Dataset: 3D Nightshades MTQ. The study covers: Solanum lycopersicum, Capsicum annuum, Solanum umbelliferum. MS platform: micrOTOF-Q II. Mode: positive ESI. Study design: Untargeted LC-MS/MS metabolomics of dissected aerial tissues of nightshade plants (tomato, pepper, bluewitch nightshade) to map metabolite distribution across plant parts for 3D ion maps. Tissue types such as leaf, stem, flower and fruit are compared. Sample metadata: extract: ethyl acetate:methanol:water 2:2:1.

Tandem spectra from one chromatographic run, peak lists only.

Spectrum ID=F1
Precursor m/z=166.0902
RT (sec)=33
mass/charge	rel. int. %
91.0505	8
93.0672	6
94.0650	4
103.0537	100
104.0561	9
107.0471	6
118.0687	4
120.0806	96
121.0827	17
148.0167	5
149.0449	5

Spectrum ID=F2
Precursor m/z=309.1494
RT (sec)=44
mass/charge	rel. int. %
84.0727	5
89.0346	3
98.9716	6
117.0326	22
130.0860	25
132.0516	4
135.0438	52
136.0515	5
145.0287	44
146.0260	3
158.0610	4
163.0414	100
164.0408	31
174.0263	5
177.0093	4
291.0397	4

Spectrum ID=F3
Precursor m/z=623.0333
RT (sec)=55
mass/charge	rel. int. %
245.9389	10
247.9376	7
267.9431	7
269.9407	8
274.9336	6
287.9503	13
289.9460	16
290.9330	6
292.9255	6
308.9440	5
309.9528	7
311.9496	9
331.9579	16
351.9601	11
391.9865	5
393.9709	22
395.9720	6
413.9800	11
415.9702	13
455.9849	23
457.9802	7
475.9915	23
477.9912	35
540.0025	100
541.0042	9
558.0108	31
559.0189	6
623.0327	72

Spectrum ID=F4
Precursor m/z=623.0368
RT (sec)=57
mass/charge	rel. int. %
245.9400	9
247.9390	7
267.9436	6
269.9377	11
274.9335	6
287.9480	10
289.9478	11
290.9304	7
291.9475	8
311.9456	6
329.9575	7
331.9587	17
333.9514	5
349.9641	8
351.9602	8
353.9542	6
393.9706	21
395.9681	10
413.9821	14
415.9716	14
455.9885	14
475.9930	21
477.9947	29
478.9812	5
540.0051	100
541.0049	19
558.0162	33
623.0330	79

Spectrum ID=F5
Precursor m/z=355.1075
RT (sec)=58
mass/charge	rel. int. %
107.0475	5
117.0330	14
135.0442	40
145.0271	23
153.0144	8
163.0431	100
164.0486	9
177.0030	6
179.0234	4
249.0237	4

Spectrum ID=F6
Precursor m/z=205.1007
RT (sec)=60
mass/charge	rel. int. %
115.0532	18
116.0579	5
117.0585	9
118.0648	100
119.0680	9
130.0685	15
131.0741	7
132.0813	30
142.0649	10
143.0738	27
144.0803	34
146.0620	72
147.0590	7
160.0760	8
170.0696	7
188.0736	9

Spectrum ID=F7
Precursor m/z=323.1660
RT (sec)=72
mass/charge	rel. int. %
89.0434	5
117.0332	23
118.0305	9
130.0686	8
135.0490	8
145.0284	100
146.0379	7
149.0604	11
150.0605	4
162.0299	7
163.0452	5
173.0815	4
177.0570	89
178.0582	5
183.0973	6
224.9837	4

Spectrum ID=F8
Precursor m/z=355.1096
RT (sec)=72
mass/charge	rel. int. %
89.0389	4
117.0331	20
135.0467	21
136.0538	8
145.0296	16
163.0411	100
164.0425	20
165.0380	12

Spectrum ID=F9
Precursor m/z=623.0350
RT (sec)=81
mass/charge	rel. int. %
125.9921	5
204.9737	9
245.9378	13
247.9336	9
269.9425	10
274.9344	9
287.9487	8
289.9481	16
290.9306	8
291.9491	6
311.9500	7
329.9617	6
331.9547	18
351.9615	8
353.9611	5
373.9589	6
393.9712	21
395.9671	7
413.9781	22
415.9710	18
455.9880	28
457.9836	5
475.9940	21
477.9908	40
540.0038	100
541.0117	11
558.0144	28
623.0323	86

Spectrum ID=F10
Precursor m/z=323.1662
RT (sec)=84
mass/charge	rel. int. %
89.0409	1
105.0293	1
117.0322	27
118.0337	2
119.0461	1
130.0841	4
134.0368	2
135.0404	2
145.0278	100
146.0314	9
147.1208	1
149.0609	20
162.0307	2
163.0411	3
177.0560	65
178.0605	6
186.0619	1
203.0830	1

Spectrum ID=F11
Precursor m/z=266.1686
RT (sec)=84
mass/charge	rel. int. %
112.1093	43
123.0442	100
124.0461	13
135.0445	9
137.0622	8
163.0361	7
165.0558	5
222.1176	19
223.1201	5
253.0677	7

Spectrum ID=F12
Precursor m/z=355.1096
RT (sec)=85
mass/charge	rel. int. %
98.9716	3
107.0446	3
117.0319	10
135.0420	18
145.0284	15
146.0332	2
163.0394	100
164.0466	4
237.0298	2
288.0167	3

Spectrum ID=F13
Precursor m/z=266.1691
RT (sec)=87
mass/charge	rel. int. %
84.0798	1
105.0331	1
112.1117	23
113.1194	2
116.9849	1
117.0354	2
123.0441	100
124.0459	13
125.0461	2
129.1398	4
130.0833	1
136.0726	1
137.0574	2
145.0308	2
163.0379	2
164.0732	2
165.0582	6
177.0499	1
222.1153	38
223.1190	9
236.1322	2

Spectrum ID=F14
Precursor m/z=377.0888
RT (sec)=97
mass/charge	rel. int. %
89.0340	10
117.0318	10
124.9909	9
135.0426	26
145.0249	28
146.0339	5
163.0408	68
169.0134	5
171.0005	5
185.0261	7
213.0107	6
215.0519	9
218.9978	9
237.0080	6
249.0380	5
250.0249	7
255.0235	20
267.0392	13
273.0312	28
274.0307	9
285.7389	5
324.0542	6
331.0695	8
333.0294	7
342.0611	8
351.0478	5
359.0719	18
377.0848	100

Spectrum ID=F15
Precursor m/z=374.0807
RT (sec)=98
mass/charge	rel. int. %
117.0330	8
135.0428	18
142.9942	8
145.0281	25
163.0395	100
185.0087	7
206.0371	6
213.0125	10
215.0528	10
219.0040	10
231.0242	10
237.0111	10
238.0068	5
255.0200	22
267.0290	7
273.0324	23
277.0283	5
285.0513	6
299.6868	5
309.0053	5
319.0799	6
331.0645	6
345.0503	5
351.0451	6
359.0595	10
361.0425	9
369.0466	7
370.0578	6

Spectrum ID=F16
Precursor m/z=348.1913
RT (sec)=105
mass/charge	rel. int. %
112.1104	15
123.0448	58
129.1106	6
137.0616	7
147.1341	8
158.9990	5
188.0470	7
200.1473	5
222.1144	100
223.1192	12
224.1132	8
236.1320	7
244.1422	5
263.1469	5
293.1867	54
294.1882	13
311.1831	7
313.2504	5
345.2192	4

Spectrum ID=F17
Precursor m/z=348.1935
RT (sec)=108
mass/charge	rel. int. %
112.1121	6
123.0447	96
124.0529	9
125.0489	8
130.0778	9
135.0374	11
143.1004	12
147.0465	12
164.0683	6
165.0566	14
186.0422	8
222.1142	100
223.1263	16
225.0529	6
243.0740	7
255.0471	6
257.1715	8
258.1194	7
281.1080	6
282.0873	12
285.0721	10
293.1863	64
294.1925	30
299.2128	9
309.0732	8
331.0981	11
342.1440	10

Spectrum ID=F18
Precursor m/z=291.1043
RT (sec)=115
mass/charge	rel. int. %
118.0673	8
130.0661	37
131.0696	5
132.0811	21
142.0632	10
146.0644	11
147.0450	8
157.0737	5
158.0781	7
159.0909	100
160.0894	7
170.0597	32
171.0621	7
183.1017	5
185.0730	35
188.0719	12
200.0693	14
212.0689	5
227.0809	33
245.1002	7

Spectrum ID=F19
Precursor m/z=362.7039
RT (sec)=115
mass/charge	rel. int. %
112.1064	18
120.0796	7
123.0446	49
124.0476	12
137.0571	7
152.0643	12
153.0554	42
163.0318	10
178.0345	19
193.0513	23
222.1134	100
223.1132	13
242.1170	9
251.1376	8
252.1208	8
254.1033	10
256.1295	9
269.0823	10
271.0629	10
293.1922	37
294.1909	32
296.3541	8
297.0937	7
320.1643	9
323.1302	8
330.1280	7
361.0833	8
361.1813	8

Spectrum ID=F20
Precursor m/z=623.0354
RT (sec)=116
mass/charge	rel. int. %
125.9922	10
245.9436	9
246.9221	6
247.9365	6
267.9500	7
269.9437	9
274.9342	7
287.9510	7
289.9447	14
290.9293	7
291.9432	6
311.9532	6
329.9637	8
331.9570	16
333.9502	12
351.9610	12
391.9759	6
393.9691	22
413.9792	19
415.9724	14
455.9923	17
457.9831	8
475.9917	19
477.9912	39
540.0040	100
541.0046	13
558.0144	38
623.0302	88

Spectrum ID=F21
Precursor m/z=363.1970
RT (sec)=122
mass/charge	rel. int. %
100.0762	6
109.0593	8
112.1112	17
123.0449	20
124.0407	8
137.0628	9
147.0540	6
150.0317	6
153.0561	36
155.1192	10
165.0540	22
178.0233	7
193.0509	36
201.1335	6
222.1133	100
223.1190	18
225.1263	8
252.1296	11
261.0708	7
281.0933	6
282.1516	7
285.0550	9
290.1852	13
293.1886	54
294.1923	21
305.1300	9
323.1106	6
323.1923	9

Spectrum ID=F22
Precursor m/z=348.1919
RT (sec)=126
mass/charge	rel. int. %
98.9719	2
110.1004	3
112.1121	8
121.1049	2
123.0448	77
124.0476	5
129.1330	3
137.0579	6
165.0581	8
166.0556	2
168.0660	4
221.1283	4
222.1150	100
223.1203	10
242.0665	2
243.0694	2
248.0599	2
266.2463	4
293.1881	60
294.1879	8
303.0556	4
310.2222	4
316.6573	2
328.3043	2
329.2372	4
330.2802	3
341.0038	2
346.2589	7

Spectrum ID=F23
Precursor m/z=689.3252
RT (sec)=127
mass/charge	rel. int. %
110.0950	7
112.1074	4
113.1174	4
123.0468	12
129.1378	5
165.0578	9
220.1021	6
222.1147	90
236.1327	4
291.1706	4
293.1906	28
303.0512	10
402.1581	3
415.0529	4
455.2198	10
472.2528	4
511.2972	5
526.1934	3
527.2900	4
529.2979	4
531.3151	8
661.3209	34
662.3311	17
671.3121	5
672.2985	4
675.3274	5
676.3498	4
689.3177	100

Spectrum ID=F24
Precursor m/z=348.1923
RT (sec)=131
mass/charge	rel. int. %
100.0743	1
112.1119	6
123.0448	70
124.0476	5
129.1385	3
137.0601	3
165.0556	8
221.1315	2
222.1157	100
223.1180	9
224.1221	1
293.1882	47
294.1926	10
303.0523	5
310.2173	2
340.9959	2

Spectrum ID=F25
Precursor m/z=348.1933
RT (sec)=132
mass/charge	rel. int. %
112.1112	6
123.0445	81
124.0473	7
129.1412	2
137.0594	4
163.0398	2
165.0571	8
221.1287	3
222.1164	100
223.1176	14
224.1197	1
266.1663	1
293.1883	81
294.1920	15
295.1974	2
303.0538	7
304.0527	1
305.0529	1
310.2155	3
341.0041	2

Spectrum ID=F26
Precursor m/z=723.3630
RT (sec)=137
mass/charge	rel. int. %
100.0714	4
112.1104	5
123.0437	5
153.0552	11
165.0567	7
193.0521	15
220.1006	4
221.1284	3
222.1155	100
223.1172	11
236.1282	4
250.1106	25
251.1153	4
252.1257	30
287.0584	21
293.1880	60
294.1908	9
321.1841	5
323.2022	6
457.2343	3
513.3056	4
531.3177	20
532.3153	6
561.3287	3
689.3187	4
720.3594	9
721.3534	9
723.3611	37

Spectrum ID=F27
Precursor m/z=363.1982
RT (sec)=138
mass/charge	rel. int. %
100.0716	6
112.1088	8
119.0486	2
123.0444	58
124.0468	8
129.1389	3
137.0598	3
153.0560	51
154.0620	2
165.0556	12
178.0278	4
193.0534	7
220.0981	2
221.1314	2
222.1156	100
223.1164	12
252.1259	20
270.1528	7
284.0920	4
293.1880	59
294.1929	12
310.2115	2
312.0907	7
323.1974	11
352.1743	2
354.0983	4
360.6879	3
361.1993	2

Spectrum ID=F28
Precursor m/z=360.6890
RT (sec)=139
mass/charge	rel. int. %
100.0718	6
112.1125	7
123.0446	38
124.0469	6
129.1391	8
137.0585	5
150.0278	4
153.0564	34
155.1168	6
163.0403	5
165.0573	15
193.0512	12
222.1157	100
223.1173	13
249.0681	3
252.1262	14
270.1495	6
271.1545	3
279.1592	3
284.0965	4
293.1884	72
294.1909	7
312.0905	11
323.1986	10
339.6856	3
350.2408	3
352.1787	4
354.0977	6

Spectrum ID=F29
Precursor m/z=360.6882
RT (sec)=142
mass/charge	rel. int. %
100.0723	4
112.1108	10
123.0439	53
137.0616	5
147.0436	4
150.0339	25
153.0520	7
154.0568	3
163.0431	4
164.0753	3
165.0561	7
175.0455	3
178.0264	29
193.0508	57
194.0546	10
221.1361	3
222.1160	100
223.1185	10
235.1161	3
252.1138	5
270.1439	6
273.1996	3
293.1877	81
294.0763	3
294.1879	13
312.0846	7
323.2009	3
354.1039	3

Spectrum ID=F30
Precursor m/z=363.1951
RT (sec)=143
mass/charge	rel. int. %
91.0498	3
112.1116	7
119.0477	3
123.0450	27
124.0452	4
129.1370	4
137.0570	3
147.0421	3
150.0324	12
153.0571	6
161.0242	3
163.0368	4
165.0582	12
178.0303	14
191.0309	4
193.0524	41
194.0529	10
222.1152	100
223.1174	15
252.1220	4
270.1489	13
284.0938	3
293.1878	49
294.1913	9
312.0914	7
354.1038	3
360.6854	3
361.1892	3

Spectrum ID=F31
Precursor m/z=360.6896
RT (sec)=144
mass/charge	rel. int. %
112.1106	19
123.0442	74
123.1135	6
124.0476	8
137.0575	7
150.0310	15
153.0536	8
155.1165	8
165.0552	19
178.0322	20
193.0518	44
194.0628	6
221.1026	6
222.1142	100
223.1185	11
235.1116	9
258.0801	6
270.1460	24
284.0905	6
293.1864	64
294.1989	9
300.0865	7
312.0824	21
313.0896	7
314.1055	6
331.1629	12
353.1062	6
354.1051	11

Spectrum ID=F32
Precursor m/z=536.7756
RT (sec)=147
mass/charge	rel. int. %
97.0257	1
112.0748	4
115.0405	1
127.0384	2
145.0463	1
161.1325	2
255.2177	1
414.3347	4
415.3375	1
432.3450	1
456.1968	2
456.6954	2
457.2063	21
457.7111	10
458.2055	3
526.7558	4
527.2574	2
527.7653	100
528.2673	54
528.7709	15
529.2701	4

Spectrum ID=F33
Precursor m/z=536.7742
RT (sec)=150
mass/charge	rel. int. %
112.0735	1
145.0521	2
149.1024	2
161.1344	7
255.2070	2
273.2271	2
414.3371	5
415.3455	2
432.3497	4
433.3482	2
456.1986	3
457.2074	94
457.7101	48
458.2100	10
458.7113	4
499.2365	3
499.7404	2
519.2506	3
519.7524	3
526.7589	3
527.2574	3
527.7650	100
528.2659	67
528.7665	21
529.2669	4
534.7512	7
535.2606	4
536.7752	18

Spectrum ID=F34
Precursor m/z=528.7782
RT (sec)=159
mass/charge	rel. int. %
161.1351	1
255.2152	1
416.3546	4
417.3575	1
457.2073	7
457.7092	4
458.2068	1
462.7531	1
519.7693	3
520.2635	4
520.7631	2
528.7753	100

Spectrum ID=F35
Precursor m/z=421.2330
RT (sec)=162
mass/charge	rel. int. %
124.0406	25
127.0364	6
129.0673	3
136.0762	6
137.1043	3
162.1296	6
174.0683	4
177.0498	3
205.0865	3
250.0716	7
268.0815	23
269.0830	9
272.2073	3
292.0903	4
303.1062	3
313.2105	3
334.1025	3
340.2050	100
340.7035	41
341.2065	16
342.2045	3
361.2167	4
394.3126	7
412.3212	97
413.3285	29
414.3309	5
416.3438	5
417.3580	4

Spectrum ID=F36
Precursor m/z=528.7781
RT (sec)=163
mass/charge	rel. int. %
107.0842	1
115.0382	1
121.1018	1
123.0456	1
127.0388	2
145.0510	1
163.0378	1
255.2174	2
273.2209	1
297.0659	1
354.1319	1
371.1743	1
403.2539	1
416.3501	5
417.3625	1
426.3197	1
432.3425	1
457.2091	6
457.7067	3
462.7579	2
471.7119	1
519.7724	2
520.2576	5
520.7641	3
521.2674	1
523.7585	1
525.7383	1
528.7744	100

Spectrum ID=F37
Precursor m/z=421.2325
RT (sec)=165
mass/charge	rel. int. %
97.0289	6
106.0271	11
107.0316	4
109.0326	4
124.0401	33
125.1205	4
145.0476	3
162.1250	7
250.0748	3
268.0829	46
269.0868	5
280.1422	3
330.1183	3
331.2107	4
334.0965	3
340.2052	100
340.7070	50
341.2118	93
341.7136	35
342.2134	6
344.1632	3
355.1311	3
394.3115	5
396.3344	4
412.3246	82
413.3234	20
414.3360	71
415.3394	15

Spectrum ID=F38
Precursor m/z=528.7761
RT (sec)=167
mass/charge	rel. int. %
109.0965	2
145.0484	3
161.1294	3
223.1222	2
255.2080	2
289.0603	2
293.1822	2
303.0585	2
398.3399	2
414.3406	2
416.3540	4
417.3532	3
433.3443	3
436.4906	2
437.2101	2
456.1967	2
456.7010	2
457.2057	9
457.7075	4
479.1424	2
479.7150	3
519.2556	2
519.7581	4
520.2731	4
520.7490	4
526.7587	20
527.2562	7
528.7750	100

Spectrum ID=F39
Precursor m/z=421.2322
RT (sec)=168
mass/charge	rel. int. %
106.0275	13
107.0267	4
109.0267	3
121.0665	2
124.0387	47
143.0419	3
162.1292	3
250.0753	6
268.0839	47
269.0907	7
289.0593	2
292.0778	3
308.0880	2
340.1026	2
340.2033	76
340.7036	33
341.2108	100
341.7133	47
342.2092	7
394.3121	2
396.3285	5
397.3336	3
412.3236	68
413.3268	17
414.3354	79
415.3435	16
416.3475	5
418.3553	2

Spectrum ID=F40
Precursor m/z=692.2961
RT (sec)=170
mass/charge	rel. int. %
97.0247	7
114.0941	5
115.0394	18
127.0393	9
133.0514	18
145.0499	27
163.0624	21
241.0719	7
253.1976	15
254.1993	4
259.0821	6
271.2115	8
295.1029	19
325.1169	6
396.3302	13
397.3276	3
414.3385	63
415.3410	28
416.3495	3
527.7661	66
528.2672	31
528.7684	7
529.2703	5
576.3914	100
577.3948	53
578.3976	11
579.4030	4
692.3023	8

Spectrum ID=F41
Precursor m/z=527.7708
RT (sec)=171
mass/charge	rel. int. %
253.1973	1
357.8377	1
414.3364	3
415.3401	1
456.2009	4
456.7037	2
457.2029	1
461.7468	1
518.7596	3
519.2578	3
519.7593	1
527.7698	100

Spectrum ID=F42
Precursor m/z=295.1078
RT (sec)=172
mass/charge	rel. int. %
85.0252	9
86.0307	4
91.0425	3
97.0253	100
98.0311	7
101.0215	2
103.0369	3
109.0266	24
111.0423	2
115.0388	95
116.0403	11
127.0378	9
133.0481	23
135.0480	4
145.0446	7
200.1239	4

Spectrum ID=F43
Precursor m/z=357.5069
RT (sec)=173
mass/charge	rel. int. %
97.0290	25
98.9705	19
126.1299	22
127.0397	21
140.0237	15
147.1165	19
159.1200	20
161.1333	65
162.1382	17
176.0369	21
177.0061	25
191.0402	35
201.0090	56
219.0227	32
237.0325	49
242.0551	47
248.0590	24
255.2139	100
256.2107	24
257.0636	39
261.0271	41
263.0602	26
272.0685	20
273.2236	92
274.2282	32
279.0378	25
316.2646	37
329.0881	23

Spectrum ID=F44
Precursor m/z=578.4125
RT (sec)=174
mass/charge	rel. int. %
107.0840	1
114.0915	1
124.1124	1
126.1276	1
145.1013	1
147.1179	2
159.1183	1
161.1351	4
162.1364	1
173.1332	1
255.2151	19
256.2165	3
273.2242	2
435.2766	4
436.2780	1
560.3983	11
561.3977	3
562.3998	1
576.3914	1
578.4128	100

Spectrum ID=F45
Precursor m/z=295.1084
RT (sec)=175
mass/charge	rel. int. %
85.0261	4
87.0449	3
97.0265	85
98.0307	10
101.0247	4
104.0586	2
109.0309	9
115.0390	100
116.0449	10
127.0381	11
133.0489	11
193.0458	4

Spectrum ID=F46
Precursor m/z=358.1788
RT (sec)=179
mass/charge	rel. int. %
97.0268	25
98.9729	18
121.1029	18
159.1183	20
161.1351	47
170.9961	19
177.0096	19
182.0360	25
191.0422	42
201.0076	40
219.0204	55
237.0321	33
242.0594	99
248.0586	19
255.2143	100
256.2166	23
257.0645	26
261.0290	51
263.0641	28
273.0265	22
273.2253	55
279.0401	40
308.0814	30
316.2679	34
326.6914	20
329.0863	18
345.0562	17
358.1743	18

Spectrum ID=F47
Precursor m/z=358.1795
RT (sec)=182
mass/charge	rel. int. %
97.0256	22
98.9707	27
107.0852	23
124.1096	22
158.9978	19
161.1329	74
182.0296	27
189.0070	19
191.0418	34
201.0077	59
219.0192	57
237.0295	59
242.0573	100
251.0553	33
255.2139	90
257.0609	37
261.0293	94
263.0667	43
273.2242	35
274.2287	20
279.0390	36
308.0733	21
311.1393	26
316.2651	33
326.6960	25
327.1831	18
338.0938	31
345.0500	18

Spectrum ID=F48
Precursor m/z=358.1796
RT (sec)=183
mass/charge	rel. int. %
119.0856	32
121.1042	41
159.1207	31
161.1347	59
173.1275	41
182.0340	48
189.0082	30
191.0405	98
201.0085	34
219.0183	93
221.0501	38
231.0189	28
237.0306	56
242.0629	63
255.2166	94
257.0602	64
261.0291	100
273.2253	49
274.2236	31
279.0387	50
290.2446	28
291.0442	41
308.6805	30
317.6835	31
321.0446	28
326.6938	55
327.1943	31
345.0520	28

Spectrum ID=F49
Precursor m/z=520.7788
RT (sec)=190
mass/charge	rel. int. %
95.0848	2
109.0657	2
127.0402	2
175.1549	2
250.1557	2
256.2314	2
257.0688	2
263.0676	3
273.2220	3
275.2039	4
289.0671	2
325.9501	2
331.9388	2
398.3463	2
400.3191	2
416.3534	33
417.3569	11
418.3516	2
426.9298	2
440.2400	3
449.2133	8
449.7141	3
450.2201	2
511.7676	4
512.2714	2
512.7703	2
518.2838	2
520.7767	100

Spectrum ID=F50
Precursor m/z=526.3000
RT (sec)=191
mass/charge	rel. int. %
107.0896	13
124.1085	8
126.1258	9
133.0959	8
145.0569	8
147.1212	8
159.1140	8
161.1331	15
255.2146	29
275.2015	10
399.3412	13
414.3323	7
416.3503	81
417.3502	34
430.3595	10
456.2026	7
456.6973	9
457.2070	100
457.7105	31
462.7483	8
463.2438	10
479.1439	7
518.7612	9
519.2557	13
519.7689	67
520.2557	52
520.7659	16
521.2570	7

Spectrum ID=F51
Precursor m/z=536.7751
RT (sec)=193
mass/charge	rel. int. %
114.0887	2
124.1060	2
161.1321	4
162.1309	2
237.1714	3
275.1911	3
293.2148	4
398.3365	3
416.3547	4
432.3556	4
457.2158	14
457.7117	8
458.2164	3
470.7257	2
471.2464	4
484.7675	2
511.2673	2
511.6709	3
519.2553	4
520.2694	3
526.7709	3
527.5378	3
527.7621	18
528.2634	12
528.7630	4
529.2631	4
534.7658	6
536.7719	100
